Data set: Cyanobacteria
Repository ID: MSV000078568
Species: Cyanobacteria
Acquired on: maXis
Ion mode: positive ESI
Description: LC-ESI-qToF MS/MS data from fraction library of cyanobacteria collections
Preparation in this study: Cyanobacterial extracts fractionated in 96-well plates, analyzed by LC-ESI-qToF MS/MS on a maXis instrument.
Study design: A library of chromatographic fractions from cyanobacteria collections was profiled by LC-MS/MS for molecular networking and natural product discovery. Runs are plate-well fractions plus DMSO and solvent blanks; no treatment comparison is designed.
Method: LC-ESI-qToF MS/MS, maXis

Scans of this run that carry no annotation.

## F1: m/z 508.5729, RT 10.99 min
# mass/charge;int
191.108;6.0
226.956;11.8
252.867;5.8
256.316;15.0
262.904;5.3
268.304;6.2
284.289;6.9
299.308;5.2
306.898;9.4
308.339;4.9
310.222;5.3
352.904;5.2
362.939;5.2
372.158;5.0
375.109;7.3
413.267;5.2
439.158;11.5
441.296;12.6
442.296;14.1
442.871;4.6
456.852;4.6
464.289;5.4
470.330;5.0
471.107;11.4
491.529;6.2
494.370;5.7
504.713;5.0
506.251;4.1
506.395;4.8
506.555;12.2
508.577;100.0

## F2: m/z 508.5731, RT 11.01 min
# mass/charge;int
184.889;24.1
226.947;29.7
235.134;24.8
242.283;37.2
256.300;24.1
270.307;26.2
277.117;29.0
284.303;24.8
289.176;35.9
296.801;42.8
306.902;22.1
307.219;33.1
331.204;36.6
336.838;28.3
392.866;26.2
408.837;29.0
440.129;32.4
441.295;100.0
442.303;49.7
492.554;27.6
505.358;24.1
506.452;40.7
506.569;54.5

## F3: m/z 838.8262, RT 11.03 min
# mass/charge;int
105.070;8.7
158.964;20.0
160.967;9.8
184.083;9.1
226.950;100.0
227.965;10.7
242.156;7.6
242.934;8.5
263.052;9.6
361.235;10.0
362.927;34.9
376.927;7.8
430.914;32.9
436.312;9.1
456.815;8.7
498.901;12.9
524.826;8.1
540.879;10.2
541.305;8.3
566.890;37.5
567.897;12.6
570.856;8.3
571.385;9.4
605.096;8.3
634.874;19.4
635.881;16.1
693.799;7.8
702.866;42.0
702.941;7.8
738.466;8.1
741.297;10.5
755.487;8.1
767.493;8.1
795.844;9.6
836.629;7.8
838.837;13.3

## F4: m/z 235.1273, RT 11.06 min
# mass/charge;int
135.050;11.4
136.058;7.0
142.000;5.9
151.862;5.4
194.004;5.1
199.872;5.4
220.894;9.8
233.100;5.4
235.129;100.0

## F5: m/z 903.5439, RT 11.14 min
# mass/charge;int
146.982;9.3
158.966;17.8
174.940;9.7
226.952;100.0
242.920;12.9
284.907;9.9
294.941;13.5
301.182;9.9
358.215;9.7
358.961;9.7
362.926;18.1
385.242;10.4
401.194;12.0
430.915;10.8
430.998;11.5
447.302;9.7
465.109;9.7
467.353;9.3
494.566;9.9
498.905;15.8
511.236;10.4
535.159;9.0
540.277;10.4
566.890;15.3
575.268;12.4
581.800;9.5
592.802;9.7
631.254;14.2
631.579;10.2
634.881;13.5
676.327;9.7
702.861;28.9
770.852;15.6
771.865;17.6
898.601;9.3
901.223;10.2

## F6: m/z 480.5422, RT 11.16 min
# mass/charge;int
107.966;8.4
116.052;8.0
201.150;6.1
226.899;7.0
228.229;6.8
242.281;5.9
242.928;7.0
243.288;6.5
243.932;7.2
253.875;7.0
256.265;6.6
256.307;9.3
268.301;7.5
270.323;6.5
284.295;6.5
312.093;7.2
365.902;6.6
368.389;6.8
379.349;6.5
430.923;8.7
439.130;6.6
441.294;18.0
442.300;5.8
462.485;8.0
477.318;7.2
478.308;9.4
478.504;6.3
478.533;6.3
480.547;100.0

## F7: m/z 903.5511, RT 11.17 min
# mass/charge;int
158.968;14.2
218.208;7.9
226.952;100.0
237.109;9.4
253.263;8.9
294.937;15.6
304.232;8.3
316.897;8.5
362.926;32.3
405.314;7.9
405.354;10.6
421.080;7.9
423.035;8.3
430.917;17.1
498.911;16.5
520.244;13.8
537.227;7.9
540.901;7.9
565.245;13.6
566.890;31.7
571.247;13.6
574.252;8.5
575.252;20.5
605.595;8.3
607.273;8.5
615.421;11.4
634.871;26.0
661.342;9.6
702.866;40.5
704.888;11.4
770.847;12.0
771.850;9.1
828.514;8.3
872.574;8.5
900.625;13.4
901.711;11.8

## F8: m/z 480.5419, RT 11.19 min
# mass/charge;int
164.933;61.4
172.121;70.2
175.957;63.2
188.107;75.5
229.235;77.2
240.274;68.5
252.868;68.5
270.055;82.5
312.080;80.7
353.106;70.2
411.206;61.4
429.520;61.4
430.903;64.9
439.133;56.1
441.124;80.7
441.297;70.2
442.299;93.0
477.453;91.2
478.219;66.7
478.489;100.0
478.535;86.0

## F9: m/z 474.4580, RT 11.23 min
# mass/charge;int
106.948;25.5
116.054;19.8
118.047;17.5
122.101;24.1
158.967;16.5
172.116;32.6
173.123;22.2
200.953;100.0
201.869;18.9
203.106;17.0
205.043;18.4
226.953;21.7
270.028;16.5
270.979;25.5
282.143;23.1
284.029;19.8
286.038;16.5
311.803;18.9
329.237;25.0
330.807;21.2
338.969;19.3
359.208;16.5
361.047;17.0
388.852;21.2
428.293;17.0
441.852;21.2
459.274;20.8
471.115;75.5
471.335;99.5
471.379;33.5
472.102;48.6
472.342;57.1
472.487;34.4

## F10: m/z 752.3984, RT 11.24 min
# mass/charge;int
145.104;12.4
158.963;10.3
190.056;9.7
210.006;11.5
216.915;11.0
226.949;23.9
227.954;11.3
243.938;11.3
244.922;9.9
259.126;9.0
318.186;9.2
343.130;9.2
352.861;9.0
375.111;12.4
430.919;19.1
438.295;9.9
447.918;12.4
480.557;9.7
488.445;9.2
488.826;9.7
491.399;10.6
498.888;9.0
573.440;10.8
615.390;9.2
647.846;9.9
685.445;13.6
693.374;10.3
694.354;18.4
695.344;24.1
709.163;9.7
709.377;100.0
710.384;36.8
711.382;58.4
712.387;32.0
734.504;11.3
749.507;14.5

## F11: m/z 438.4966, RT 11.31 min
# mass/charge;int
184.213;86.0
186.226;79.0
193.081;61.4
202.128;77.2
203.021;66.7
235.995;80.7
242.300;80.7
253.873;80.7
301.189;84.2
305.025;82.5
321.907;80.7
344.214;66.7
357.147;75.4
371.156;63.2
372.167;100.0

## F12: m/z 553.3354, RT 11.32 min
# mass/charge;int
123.039;6.4
153.895;6.5
182.894;6.2
183.867;5.4
203.106;5.4
241.043;5.6
249.166;4.4
254.285;4.3
279.203;6.1
284.071;4.3
284.914;4.5
288.284;4.7
291.114;5.8
297.326;4.4
311.297;4.7
327.199;4.8
350.024;5.6
362.940;7.3
380.409;5.8
386.153;4.9
420.890;4.4
442.217;4.5
455.320;4.4
464.521;5.9
497.282;100.0
498.287;32.1
499.287;12.6
500.287;5.8
502.204;4.3
508.556;3.7
519.342;4.3
550.630;12.5
551.322;6.4
551.410;5.1
551.457;10.8
551.634;8.2

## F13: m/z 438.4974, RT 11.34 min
# mass/charge;int
214.251;3.2
242.277;3.7
298.734;4.3
301.185;2.2
303.899;3.9
315.143;3.6
350.281;3.4
435.809;3.1
436.490;4.5
438.503;100.0

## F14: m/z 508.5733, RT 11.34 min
# mass/charge;int
93.070;58.2
116.029;50.0
182.894;57.0
196.137;73.3
256.261;100.0
268.295;54.7
285.176;43.0
306.897;84.9
320.886;53.5
371.170;34.9
403.318;40.7
439.160;44.2
440.145;52.3
442.302;39.6
447.247;43.0
451.809;41.9
454.486;52.3
469.301;51.2
469.337;43.0
471.108;78.0
471.319;46.5
505.312;61.6
505.344;65.1
505.515;41.9
506.275;40.7
506.314;37.2
506.387;54.7
506.419;47.7
506.533;73.3
506.561;73.3
506.596;57.0

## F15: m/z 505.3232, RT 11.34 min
# mass/charge;int
184.890;21.9
184.913;27.8
191.100;33.1
226.950;21.3
233.908;32.0
252.877;16.0
263.066;100.0
264.067;29.0
301.172;17.7
320.860;27.8
341.221;23.1
371.154;27.8
372.170;32.0
376.189;24.3
387.084;34.3
388.864;14.2
426.970;21.3
429.202;24.9
431.225;29.6
488.325;16.6
502.345;35.5
502.489;33.1
502.525;19.5
503.324;26.0
503.360;21.3
503.500;17.2
505.327;29.0

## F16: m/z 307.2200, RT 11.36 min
# mass/charge;int
152.996;9.7
153.052;9.5
164.821;7.9
174.149;8.6
181.787;8.4
195.102;9.9
228.161;7.7
238.920;13.2
240.973;9.9
247.136;8.4
252.872;8.6
263.886;10.2
264.177;10.2
304.237;8.2
305.170;100.0
305.208;15.7
305.306;8.2

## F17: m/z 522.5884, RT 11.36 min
# mass/charge;int
151.035;41.2
184.889;55.9
185.892;44.1
198.077;43.1
202.905;34.3
216.917;43.1
226.945;53.9
252.877;93.1
270.277;75.5
271.294;58.8
271.323;100.0
272.843;46.1
282.320;52.9
296.116;34.3
308.235;43.1
311.191;38.2
312.886;36.3
315.182;48.0
318.871;42.1
320.866;59.8
323.272;31.4
352.894;41.2
386.854;51.0
387.947;37.2
388.854;76.5
442.305;34.3
457.829;36.3
478.987;34.3
503.401;52.0
504.563;41.2
516.859;33.3
520.575;97.1
520.872;51.0

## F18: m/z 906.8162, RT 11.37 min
# mass/charge;int
158.963;23.0
226.952;100.0
230.929;9.9
294.937;10.9
362.928;29.0
430.913;31.4
478.264;9.5
498.901;9.3
503.245;9.1
537.224;14.1
538.261;11.5
555.236;17.9
556.260;23.4
556.390;12.5
565.231;13.9
566.887;10.9
571.232;10.9
575.246;13.9
581.222;14.1
587.264;10.5
613.247;15.3
625.266;10.3
631.260;19.0
632.248;14.3
634.872;27.0
640.525;10.3
662.271;15.1
694.771;10.1
702.874;25.2
703.875;15.9
770.857;22.4
771.860;14.1
841.025;10.3
903.548;12.7
903.750;12.1
904.585;12.1

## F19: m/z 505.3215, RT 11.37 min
# mass/charge;int
158.961;42.1
184.889;47.4
185.884;50.0
226.951;51.3
227.146;52.6
263.133;56.6
270.311;51.3
320.860;57.9
321.871;57.9
326.865;48.7
371.169;61.9
388.845;68.4
389.870;46.1
393.332;53.9
430.916;55.3
439.161;46.1
440.167;57.9
456.830;57.9
502.335;47.4
502.506;42.1
503.325;100.0
503.423;60.5
503.506;60.5

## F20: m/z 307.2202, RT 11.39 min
# mass/charge;int
107.017;2.9
207.142;2.7
211.016;2.2
220.101;2.3
247.136;4.1
250.138;1.9
262.872;1.8
264.099;2.3
305.169;18.2
305.254;2.3
307.225;100.0

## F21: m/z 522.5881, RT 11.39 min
# mass/charge;int
179.182;52.1
184.890;52.1
185.893;41.1
226.948;63.0
235.149;53.4
252.912;61.7
256.263;61.7
270.289;91.8
270.318;48.0
271.306;60.3
282.319;56.2
317.919;60.3
330.841;60.3
388.860;83.6
431.908;50.7
434.904;49.3
453.319;65.8
455.340;50.7
456.849;53.4
481.317;53.4
504.459;60.3
519.330;37.0
520.313;54.8
520.368;39.7
520.553;100.0
520.776;57.6

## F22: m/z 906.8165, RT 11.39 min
# mass/charge;int
158.962;23.9
206.064;22.6
207.225;15.2
226.951;100.0
278.135;10.5
293.170;14.1
305.978;9.8
352.905;9.6
362.925;16.5
430.907;32.5
451.386;10.5
485.248;10.0
488.230;10.7
498.901;11.5
537.232;10.5
555.211;13.9
555.244;24.6
566.249;13.5
566.890;18.2
575.265;10.5
577.257;16.2
581.226;29.7
587.273;27.1
608.261;14.1
625.265;13.7
631.248;23.1
632.249;12.2
634.873;22.6
635.883;15.4
702.866;18.8
770.854;23.7
813.727;10.0
878.506;10.5
903.561;12.0
904.068;10.9
904.572;15.4

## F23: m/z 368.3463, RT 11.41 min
# mass/charge;int
142.947;6.3
148.125;5.5
166.986;4.5
185.885;5.4
194.149;8.1
221.857;4.3
229.864;4.5
252.881;6.8
254.877;4.8
258.273;4.5
266.211;5.0
268.297;4.6
273.144;4.3
282.316;92.1
283.321;9.9
291.988;5.4
300.286;4.7
301.136;4.5
301.176;8.7
301.214;9.4
302.181;5.2
308.329;21.1
309.325;4.0
310.340;7.4
312.329;6.8
320.857;4.3
324.322;3.2
326.342;65.0
327.345;24.3
328.307;5.2
328.350;6.0
336.242;4.3
340.316;4.8
352.230;4.8
366.127;7.7
368.351;100.0

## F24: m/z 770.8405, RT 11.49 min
# mass/charge;int
107.960;8.7
148.962;9.5
158.965;20.9
168.078;8.1
196.005;7.0
211.095;6.8
214.962;7.3
226.952;100.0
226.992;10.4
249.098;7.0
249.164;7.2
263.232;6.8
294.950;10.1
306.178;6.8
322.862;7.7
333.229;12.8
362.924;29.2
363.929;12.2
424.348;7.2
430.911;53.4
466.210;8.3
495.604;10.3
498.899;37.7
500.409;10.3
500.957;7.2
502.379;7.9
518.727;7.7
524.910;7.3
566.883;20.7
567.876;8.1
634.878;17.2
685.568;9.5
702.873;15.7
705.404;7.9
724.857;9.1
767.666;7.5

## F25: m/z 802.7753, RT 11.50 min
# mass/charge;int
110.075;8.8
158.965;9.6
200.949;7.2
217.101;9.2
223.130;9.0
226.948;100.0
294.935;5.1
362.928;19.1
408.899;8.2
420.295;8.2
430.914;33.4
438.478;8.8
462.380;7.6
498.898;10.7
528.825;8.6
566.886;12.1
615.132;8.4
624.840;8.4
634.850;6.4
635.859;9.0
667.486;9.2
668.314;9.4
688.766;7.6
689.524;7.6
701.531;6.6
731.571;9.6
735.489;9.0
798.177;9.2
799.535;5.7
799.599;6.8
799.647;15.0

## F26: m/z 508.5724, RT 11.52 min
# mass/charge;int
158.973;6.7
162.940;7.4
183.111;5.5
184.888;5.6
226.959;9.9
242.273;6.8
246.151;5.6
268.298;5.9
270.319;7.5
282.318;5.1
285.309;6.3
306.908;6.6
308.943;7.9
323.095;5.1
361.816;4.7
370.937;4.8
377.420;5.0
378.899;4.8
441.287;9.4
464.511;9.4
469.327;11.5
471.110;5.6
471.262;4.7
473.108;6.2
473.260;5.8
489.301;5.5
506.336;5.2
506.513;4.3
506.561;5.8
508.579;100.0

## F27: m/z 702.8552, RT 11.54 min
# mass/charge;int
158.963;26.1
184.891;7.4
226.953;100.0
227.957;23.1
230.931;6.5
263.126;7.4
274.168;8.4
294.942;13.4
320.857;6.5
362.926;41.7
365.077;6.9
372.158;7.4
375.124;7.1
386.794;6.5
397.082;7.6
430.390;7.6
430.911;71.1
431.921;8.2
432.916;9.9
448.253;7.1
461.398;8.6
481.541;7.4
494.552;6.5
498.896;9.1
499.888;6.5
524.333;8.8
566.894;22.9
573.466;7.4
620.428;8.0
634.898;8.4
637.162;8.4
651.393;7.4
679.114;9.7
699.556;12.7
699.646;9.7
700.743;8.4

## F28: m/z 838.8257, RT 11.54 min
# mass/charge;int
90.976;6.6
158.962;10.5
179.099;7.5
190.910;7.9
226.950;100.0
228.954;7.5
246.955;6.9
280.963;6.2
280.993;7.0
294.942;8.9
310.065;6.2
362.931;32.0
401.704;6.7
430.828;6.2
432.908;9.7
432.950;7.2
494.547;6.9
495.575;6.4
498.823;6.2
498.903;26.6
500.919;6.2
507.301;8.4
524.807;6.2
557.327;6.2
566.883;40.6
609.038;7.4
621.891;6.6
634.878;25.4
643.109;7.4
676.756;6.6
702.864;30.0
704.858;8.2
707.491;6.4
770.855;6.6
782.750;7.5
834.885;6.6

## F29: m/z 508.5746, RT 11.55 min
# mass/charge;int
158.961;7.3
174.937;8.7
226.954;15.9
254.281;8.9
270.315;8.9
287.790;9.3
317.812;7.3
373.161;7.1
395.224;7.7
437.222;9.3
441.013;7.3
441.299;8.1
465.529;7.1
469.329;6.7
471.263;8.5
488.307;7.7
505.404;9.7
506.537;5.8
506.574;6.2
508.579;100.0

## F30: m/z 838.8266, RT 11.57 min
# mass/charge;int
65.968;5.4
146.126;5.4
158.963;12.5
159.968;5.1
201.073;5.4
226.950;100.0
227.953;7.8
272.180;6.1
278.139;5.4
294.938;11.7
295.943;5.2
362.923;23.4
430.914;52.1
431.915;12.2
432.919;7.1
461.337;5.2
498.902;25.3
499.905;6.4
555.349;5.3
564.268;5.2
566.885;78.4
567.878;6.5
567.922;8.9
568.891;7.7
571.354;5.1
600.899;5.6
631.550;6.0
634.878;28.5
702.860;37.0
703.864;12.1
704.870;8.6
770.845;11.2
774.452;5.2
802.761;5.3
834.608;5.2
838.838;6.5

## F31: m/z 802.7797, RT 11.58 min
# mass/charge;int
90.981;14.3
158.960;31.8
179.213;8.9
214.143;14.1
215.146;10.4
226.949;100.0
227.952;10.6
294.938;17.7
315.183;9.5
336.919;8.9
340.962;8.9
362.920;28.8
430.908;59.3
431.919;12.1
441.291;9.3
456.833;9.5
490.825;8.9
498.904;50.2
502.821;9.1
513.305;8.9
531.841;11.3
546.538;8.9
566.885;26.4
624.785;9.7
634.878;17.5
657.552;9.7
666.806;8.9
686.595;8.9
701.534;9.7
702.862;10.8
706.916;9.5
715.792;10.8
730.785;16.7
739.603;8.7
785.018;10.0
799.773;10.4

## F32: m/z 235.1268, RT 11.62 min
# mass/charge;int
135.057;14.0
169.871;6.2
233.074;7.5
235.129;100.0

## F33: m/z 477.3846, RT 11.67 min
# mass/charge;int
118.059;4.8
135.000;2.6
158.963;2.5
176.832;2.4
219.171;2.7
226.946;4.1
242.921;2.3
243.943;1.7
248.958;2.1
251.139;3.0
256.297;2.2
270.310;2.6
270.970;2.4
273.049;2.4
277.073;2.8
291.213;2.7
292.308;3.2
308.154;2.6
411.319;2.3
430.262;2.3
439.128;3.2
456.869;2.7
462.006;2.5
473.019;2.1
474.249;3.0
474.297;2.1
474.478;2.6
474.808;4.0
474.982;2.4
475.099;2.4
475.325;15.2
475.481;3.2
477.391;100.0

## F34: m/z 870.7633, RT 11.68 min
# mass/charge;int
140.961;9.4
158.968;13.8
160.964;9.6
226.952;100.0
227.956;10.9
242.924;9.0
244.939;9.2
255.078;9.2
344.815;10.4
352.837;8.3
362.920;26.1
391.242;12.1
430.912;12.1
431.915;8.1
443.328;9.8
452.534;11.1
460.164;9.6
511.186;10.0
527.899;8.1
536.513;8.6
566.887;16.9
591.249;11.9
592.270;8.8
593.271;8.8
599.454;8.6
634.881;16.3
669.866;8.6
671.557;8.8
702.869;11.3
726.501;8.3
733.679;12.3
735.585;11.3
768.965;9.6
769.777;9.4
867.567;13.1
867.619;10.2

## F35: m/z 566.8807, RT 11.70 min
# mass/charge;int
158.962;30.7
178.987;8.4
210.117;10.2
226.949;92.2
227.958;7.0
228.235;8.4
230.925;5.4
254.290;17.3
279.193;8.2
282.322;8.6
284.295;9.8
294.940;31.3
309.223;8.4
331.220;7.8
351.293;7.6
362.927;100.0
363.003;11.4
363.928;13.3
364.909;8.4
420.875;7.8
430.908;30.5
431.908;14.5
432.353;8.4
453.039;10.2
464.516;7.4
470.329;7.6
498.905;18.1
501.381;7.4
510.550;8.2
519.725;7.4
522.569;5.4
523.236;7.8
530.503;7.4
533.307;9.2
533.859;9.8
564.616;6.6

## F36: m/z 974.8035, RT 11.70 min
# mass/charge;int
131.825;7.2
160.974;8.5
226.953;100.0
227.970;7.2
236.230;8.3
247.036;7.7
292.964;7.5
294.933;15.1
308.240;7.7
355.109;7.5
362.928;45.2
430.915;13.4
469.341;7.2
477.430;8.1
494.574;11.2
498.907;13.8
560.908;7.4
566.871;8.8
615.261;7.4
634.874;8.3
643.138;7.7
645.371;7.7
646.484;8.8
656.364;9.6
702.865;27.8
770.843;27.0
837.243;7.2
838.839;12.1
843.278;7.5
858.238;10.5
909.573;7.7
924.224;7.7
940.847;7.4
971.747;9.9
972.669;14.5
972.755;7.4

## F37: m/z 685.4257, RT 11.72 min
# mass/charge;int
218.125;5.9
226.951;11.1
227.958;6.9
229.194;7.3
237.102;8.3
242.917;5.9
243.939;7.4
246.123;6.7
263.128;7.8
282.886;8.3
320.870;5.9
362.914;6.1
382.008;7.3
399.249;6.6
404.908;7.1
427.359;8.4
430.892;5.1
430.908;4.9
450.972;5.2
463.181;6.4
483.506;8.8
498.923;6.4
544.283;8.9
547.730;6.7
621.392;6.7
621.462;6.4
642.990;6.1
648.498;5.9
650.416;10.6
665.985;6.9
682.460;11.1
683.431;4.7
683.475;7.9
683.531;6.4
685.430;100.0

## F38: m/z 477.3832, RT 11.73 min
# mass/charge;int
184.888;29.9
226.957;38.5
270.312;38.5
292.964;29.9
412.121;35.9
434.482;44.4
439.145;26.5
475.103;27.3
475.320;100.0
477.388;22.2

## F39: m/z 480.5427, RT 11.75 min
# mass/charge;int
198.918;8.4
226.957;8.2
242.922;6.4
256.304;5.5
313.992;8.9
331.950;8.2
343.265;6.3
344.139;5.4
386.055;8.1
415.241;6.3
436.487;6.4
439.137;6.1
441.308;13.2
442.292;7.0
450.258;7.5
453.431;6.4
477.328;6.8
477.370;6.6
478.546;6.6
480.550;100.0

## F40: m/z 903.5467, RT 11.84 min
# mass/charge;int
159.970;10.5
181.150;10.5
194.820;8.7
200.948;9.3
217.165;9.1
226.951;100.0
227.951;8.5
234.906;9.1
239.236;11.1
243.945;10.7
322.254;8.5
362.923;24.6
363.923;8.9
367.040;10.3
420.865;8.7
422.887;8.5
430.911;11.1
441.291;10.7
482.316;8.7
498.897;17.4
538.244;12.7
547.281;9.5
566.238;10.3
566.886;10.7
569.366;8.7
582.302;10.5
627.253;11.5
634.872;23.6
661.281;9.5
662.296;11.5
702.850;26.9
770.833;11.7
838.818;13.9
841.542;9.1
842.870;9.9
899.453;8.7
